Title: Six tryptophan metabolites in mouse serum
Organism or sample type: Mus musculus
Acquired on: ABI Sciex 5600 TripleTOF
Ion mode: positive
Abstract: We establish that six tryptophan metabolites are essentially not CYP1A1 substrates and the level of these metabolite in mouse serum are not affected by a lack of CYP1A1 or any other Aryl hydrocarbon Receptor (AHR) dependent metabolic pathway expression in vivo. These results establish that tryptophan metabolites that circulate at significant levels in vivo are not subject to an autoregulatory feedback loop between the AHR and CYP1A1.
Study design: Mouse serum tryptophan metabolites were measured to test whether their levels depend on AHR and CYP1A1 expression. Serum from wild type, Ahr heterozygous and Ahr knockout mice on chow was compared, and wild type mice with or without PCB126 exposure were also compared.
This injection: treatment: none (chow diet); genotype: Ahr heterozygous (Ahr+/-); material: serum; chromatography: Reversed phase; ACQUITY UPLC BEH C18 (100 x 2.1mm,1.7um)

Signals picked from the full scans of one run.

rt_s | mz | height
552 | 777.759 | 3.1e2
552 | 874.225 | 2.4e2
552 | 998.974 | 2.1e2
552 | 405.227 | 1.9e2
552 | 777.199 | 1.5e2
552 | 276.102 | 9.4e1
554 | 975.679 | 1.1e3
554 | 759.085 | 1.0e3
554 | 976.105 | 9.8e2
554 | 853.719 | 9.5e2
554 | 759.530 | 7.9e2
554 | 976.251 | 7.0e2
554 | 854.469 | 7.0e2
554 | 759.641 | 5.7e2
554 | 758.974 | 5.6e2
554 | 683.476 | 5.4e2
554 | 976.395 | 5.2e2
554 | 975.534 | 4.8e2
554 | 683.578 | 4.3e2
554 | 683.277 | 4.2e2
554 | 683.375 | 3.7e2
554 | 327.142 | 2.9e2
554 | 119.085 | 2.6e2
554 | 874.346 | 2.6e2
554 | 621.430 | 2.4e2
554 | 758.860 | 2.3e2
554 | 874.099 | 2.3e2
554 | 683.176 | 2.3e2
554 | 999.546 | 2.0e2
554 | 324.185 | 1.8e2
554 | 123.080 | 1.1e2
554 | 184.058 | 9.5e1
554 | 113.107 | 6.4e1
557 | 295.151 | 7.8e2
557 | 273.169 | 1.8e2
560 | 533.325 | 2.2e2
560 | 224.126 | 1.6e2
560 | 307.127 | 1.2e2
562 | 462.269 | 4.7e2
562 | 346.197 | 4.7e2
562 | 249.110 | 4.6e2
562 | 560.263 | 4.6e2
562 | 293.137 | 3.8e2
562 | 669.409 | 3.7e2
562 | 554.247 | 3.7e2
562 | 569.209 | 3.6e2
562 | 306.126 | 2.9e2
562 | 700.183 | 2.7e2
562 | 427.192 | 2.3e2
562 | 427.242 | 2.0e2
562 | 387.202 | 1.9e2
562 | 464.275 | 1.8e2
562 | 207.099 | 1.4e2
562 | 84.995 | 1.4e2
562 | 239.089 | 1.3e2
562 | 227.126 | 1.2e2
562 | 115.963 | 1.2e2
562 | 116.071 | 1.0e2
565 | 507.316 | 6.5e2
565 | 251.126 | 5.6e2
565 | 211.132 | 3.2e2
565 | 335.125 | 2.9e2
565 | 669.402 | 2.8e2
565 | 161.096 | 2.4e2
565 | 309.208 | 2.3e2
565 | 341.195 | 2.1e2
565 | 311.185 | 1.1e2
565 | 114.971 | 1.0e2
570 | 347.171 | 9.9e2
570 | 215.128 | 6.0e2
570 | 329.160 | 4.4e2
570 | 207.138 | 2.5e2
570 | 201.113 | 1.2e2
570 | 213.148 | 9.5e1
572 | 225.149 | 9.2e2
572 | 567.307 | 4.2e2
572 | 365.198 | 1.5e2
572 | 78.999 | 6.8e1
575 | 263.127 | 5.9e2
575 | 551.338 | 4.9e2
575 | 368.209 | 3.9e2
575 | 122.096 | 3.6e2
575 | 186.957 | 3.1e2
575 | 315.178 | 2.2e2
575 | 98.961 | 1.7e2
575 | 71.929 | 1.6e2
575 | 195.101 | 1.6e2
575 | 182.962 | 1.3e2
578 | 498.294 | 3.0e2
578 | 558.249 | 2.1e2
578 | 478.262 | 2.0e2
578 | 126.959 | 1.8e2
578 | 235.169 | 1.1e2
580 | 514.283 | 1.1e3
580 | 536.267 | 6.1e2
580 | 139.112 | 3.7e2
580 | 596.375 | 2.2e2
580 | 156.966 | 1.2e2
583 | 181.123 | 8.1e2
583 | 261.109 | 8.0e2
583 | 496.274 | 6.9e2
583 | 223.132 | 4.1e2
583 | 366.140 | 2.7e2
583 | 191.106 | 2.0e2
583 | 145.930 | 8.9e1
583 | 150.128 | 8.9e1
585 | 311.148 | 6.9e2
585 | 441.209 | 3.2e2
585 | 972.265 | 2.9e2
585 | 163.075 | 2.1e2
585 | 237.109 | 1.4e2
588 | 595.367 | 6.0e2
588 | 389.252 | 5.8e2
588 | 412.237 | 2.9e2
588 | 413.267 | 2.5e2
588 | 309.173 | 2.1e2
588 | 190.933 | 2.0e2
588 | 72.937 | 1.4e2
588 | 245.078 | 1.3e2
588 | 143.959 | 1.2e2
588 | 108.081 | 1.0e2
591 | 157.123 | 4.5e2
591 | 128.951 | 1.3e2
591 | 371.317 | 9.6e1
593 | 639.393 | 3.6e2
593 | 434.249 | 3.0e2
593 | 55.934 | 1.0e2
601 | 683.417 | 3.8e2
601 | 355.210 | 2.0e2
601 | 277.142 | 1.4e2
601 | 184.058 | 1.3e2
601 | 195.913 | 1.1e2
601 | 339.179 | 7.9e1
604 | 971.919 | 7.0e2
604 | 972.813 | 5.5e2
604 | 425.169 | 3.6e2
604 | 55.010 | 1.5e2
604 | 84.959 | 7.9e1
606 | 932.568 | 8.3e2
606 | 932.464 | 7.8e2
606 | 932.368 | 7.4e2
606 | 932.267 | 6.5e2
606 | 934.471 | 4.8e2
606 | 860.707 | 4.8e2
606 | 932.169 | 3.6e2
606 | 215.128 | 2.9e2
606 | 343.176 | 2.7e2
606 | 255.158 | 2.2e2
606 | 55.008 | 2.1e2
606 | 369.191 | 2.1e2
606 | 315.134 | 2.0e2
606 | 989.916 | 1.3e2
606 | 126.960 | 1.3e2
606 | 977.607 | 1.2e2
606 | 116.070 | 1.2e2
609 | 297.131 | 3.0e2
609 | 82.996 | 8.2e1
611 | 273.170 | 3.2e2
614 | 226.180 | 1.1e3
614 | 244.191 | 5.7e2
619 | 565.354 | 2.2e2
622 | 873.131 | 8.1e2
622 | 967.499 | 7.5e2
622 | 989.037 | 7.4e2
622 | 985.023 | 5.8e2
622 | 979.028 | 5.8e2
622 | 981.691 | 4.2e2
622 | 977.354 | 4.1e2
622 | 980.578 | 3.6e2
622 | 889.832 | 3.6e2
622 | 993.703 | 3.2e2
622 | 987.021 | 3.2e2
622 | 998.904 | 1.9e2
622 | 990.808 | 1.9e2
624 | 973.477 | 1.1e3
624 | 975.027 | 1.1e3
624 | 874.032 | 1.0e3
624 | 967.380 | 9.8e2
624 | 977.025 | 9.5e2
624 | 875.527 | 8.8e2
624 | 974.804 | 8.7e2
624 | 978.469 | 8.6e2
624 | 977.700 | 8.6e2
624 | 972.475 | 8.5e2
624 | 978.691 | 6.9e2
624 | 978.798 | 6.6e2
624 | 977.583 | 6.0e2
624 | 877.826 | 5.6e2
624 | 980.131 | 5.1e2
624 | 977.914 | 5.1e2
624 | 960.580 | 4.9e2
624 | 980.241 | 4.7e2
624 | 981.796 | 4.7e2
624 | 980.361 | 4.7e2
624 | 982.465 | 4.3e2
624 | 984.903 | 4.3e2
624 | 978.573 | 4.2e2
624 | 981.013 | 4.2e2
624 | 983.020 | 4.1e2
624 | 935.577 | 4.0e2
624 | 979.243 | 3.5e2
624 | 879.326 | 3.5e2
624 | 969.815 | 3.5e2
624 | 979.361 | 3.4e2
624 | 877.619 | 3.3e2
624 | 993.250 | 2.6e2
624 | 984.134 | 2.6e2
624 | 979.133 | 2.6e2
624 | 978.131 | 2.6e2
624 | 984.361 | 2.2e2
624 | 993.936 | 1.9e2
627 | 229.144 | 4.5e2
627 | 966.468 | 4.2e2
627 | 978.373 | 3.0e2
627 | 994.357 | 1.8e2
632 | 974.242 | 1.1e3
632 | 986.261 | 8.8e2
632 | 971.580 | 6.9e2
632 | 874.231 | 4.9e2
632 | 877.225 | 4.1e2
632 | 992.355 | 2.6e2
632 | 979.585 | 2.3e2
635 | 974.358 | 9.8e2
635 | 974.137 | 6.6e2
635 | 973.703 | 5.1e2
635 | 383.204 | 2.9e2
635 | 977.380 | 2.8e2
637 | 302.177 | 7.5e2
637 | 331.107 | 5.3e2
637 | 221.154 | 2.1e2
637 | 335.223 | 1.4e2
640 | 369.125 | 1.1e3
640 | 976.685 | 5.6e2
640 | 978.787 | 4.5e2
640 | 227.125 | 2.4e2
642 | 653.410 | 3.6e2
642 | 96.960 | 2.6e2
642 | 341.195 | 2.1e2
642 | 255.157 | 1.9e2
642 | 360.212 | 1.2e2
648 | 328.098 | 9.5e2
648 | 199.133 | 3.8e2
650 | 357.192 | 6.6e2
650 | 162.076 | 3.6e2
650 | 295.154 | 2.8e2
650 | 991.014 | 2.4e2
650 | 369.188 | 2.3e2
650 | 117.934 | 2.2e2
650 | 55.008 | 2.0e2
650 | 741.463 | 1.9e2
650 | 186.956 | 1.7e2
650 | 236.164 | 1.5e2
650 | 331.208 | 1.3e2
653 | 987.032 | 6.0e2
653 | 984.255 | 4.8e2
653 | 987.794 | 4.2e2
653 | 989.466 | 4.0e2
653 | 986.471 | 3.0e2
653 | 987.359 | 2.9e2
653 | 970.371 | 1.7e2
653 | 991.244 | 1.6e2
653 | 68.993 | 1.0e2
655 | 463.270 | 5.1e2
655 | 560.263 | 4.9e2
655 | 239.088 | 1.7e2
655 | 61.039 | 1.7e2
655 | 159.964 | 1.2e2
655 | 153.127 | 1.0e2
655 | 84.959 | 6.6e1
658 | 480.278 | 8.9e2
658 | 516.300 | 7.6e2
658 | 554.246 | 3.9e2
658 | 404.237 | 2.4e2
658 | 419.167 | 2.0e2
658 | 382.226 | 1.7e2
661 | 328.248 | 9.1e2
661 | 538.281 | 8.3e2
661 | 229.143 | 7.0e2
661 | 533.324 | 1.8e2
661 | 161.095 | 1.0e2
661 | 250.180 | 9.9e1
663 | 277.141 | 7.2e2
663 | 245.078 | 1.9e2
663 | 570.217 | 1.6e2
663 | 149.023 | 1.5e2
663 | 128.951 | 1.4e2
663 | 321.133 | 1.3e2
663 | 71.929 | 1.3e2
663 | 69.993 | 9.4e1
666 | 283.151 | 7.4e2
666 | 209.117 | 5.9e2
666 | 426.250 | 2.6e2
666 | 269.139 | 2.2e2
666 | 429.117 | 1.9e2
666 | 313.144 | 1.2e2
668 | 271.094 | 3.4e2
668 | 448.265 | 3.1e2
668 | 141.958 | 1.5e2
668 | 244.191 | 1.3e2
671 | 171.138 | 7.2e2
671 | 153.090 | 5.4e2
671 | 125.096 | 4.5e2
673 | 470.285 | 1.7e2
676 | 311.146 | 6.6e2
676 | 309.169 | 6.0e2
676 | 425.170 | 1.7e2
676 | 184.058 | 1.5e2
676 | 236.163 | 1.4e2
679 | 369.189 | 1.0e3
679 | 492.292 | 2.5e2
679 | 89.939 | 1.8e2
679 | 467.799 | 1.2e2
681 | 361.276 | 4.2e2
681 | 441.212 | 2.9e2
681 | 409.184 | 2.4e2
681 | 283.188 | 1.6e2
681 | 269.175 | 1.4e2
684 | 403.228 | 1.4e2
686 | 455.316 | 6.0e2
686 | 401.215 | 2.9e2
686 | 335.128 | 2.7e2
686 | 387.200 | 2.0e2
686 | 320.166 | 1.7e2
689 | 341.160 | 2.1e2
692 | 497.323 | 9.5e2
692 | 383.203 | 6.9e2
692 | 130.966 | 6.8e2
692 | 366.140 | 3.7e2
692 | 343.212 | 2.5e2
692 | 239.160 | 1.9e2
692 | 211.132 | 1.9e2
692 | 128.952 | 1.3e2
694 | 158.961 | 9.7e2
694 | 268.189 | 4.0e2
694 | 193.159 | 2.8e2
694 | 211.170 | 2.8e2
694 | 367.215 | 2.1e2
697 | 291.154 | 2.1e2
699 | 158.154 | 9.4e2
699 | 355.210 | 7.8e2
699 | 333.165 | 7.7e2
699 | 185.116 | 4.2e2
699 | 295.190 | 2.6e2
699 | 139.111 | 2.2e2
699 | 799.503 | 2.0e2
699 | 335.222 | 1.6e2
699 | 138.979 | 1.5e2
699 | 223.169 | 1.5e2
699 | 113.962 | 1.3e2
699 | 62.866 | 1.2e2
699 | 116.070 | 9.9e1
702 | 229.143 | 8.6e2
702 | 433.261 | 4.2e2
702 | 251.126 | 3.2e2
702 | 190.933 | 2.4e2
702 | 239.090 | 1.5e2
702 | 373.214 | 1.3e2
705 | 335.122 | 3.5e2
705 | 315.217 | 3.2e2
705 | 970.924 | 1.7e2
705 | 55.011 | 1.4e2
705 | 122.964 | 1.3e2
705 | 99.968 | 1.0e2
705 | 55.934 | 8.2e1
707 | 755.472 | 1.7e2
707 | 195.913 | 1.3e2
707 | 53.844 | 1.2e2
710 | 477.286 | 2.9e2
710 | 236.939 | 1.3e2
710 | 82.996 | 9.2e1
712 | 439.319 | 4.8e2
712 | 499.299 | 3.4e2
712 | 455.273 | 3.1e2
712 | 383.182 | 2.8e2
712 | 643.280 | 2.2e2
712 | 337.199 | 1.9e2
712 | 413.265 | 1.8e2
712 | 425.163 | 1.8e2
712 | 163.076 | 1.8e2
712 | 171.101 | 1.3e2
715 | 261.147 | 1.0e3
715 | 373.275 | 6.4e2
715 | 484.262 | 6.0e2
715 | 239.165 | 5.1e2
715 | 221.154 | 3.9e2
715 | 244.192 | 1.7e2
715 | 184.057 | 1.3e2
715 | 184.986 | 1.1e2
718 | 342.265 | 1.0e3
718 | 343.268 | 4.3e2
718 | 449.326 | 3.8e2
718 | 345.203 | 3.0e2
718 | 252.162 | 2.0e2
720 | 377.232 | 5.7e2
720 | 128.951 | 2.4e2
720 | 369.188 | 2.0e2
720 | 324.187 | 2.0e2
720 | 375.216 | 1.9e2
720 | 251.165 | 1.6e2
723 | 358.283 | 3.7e2
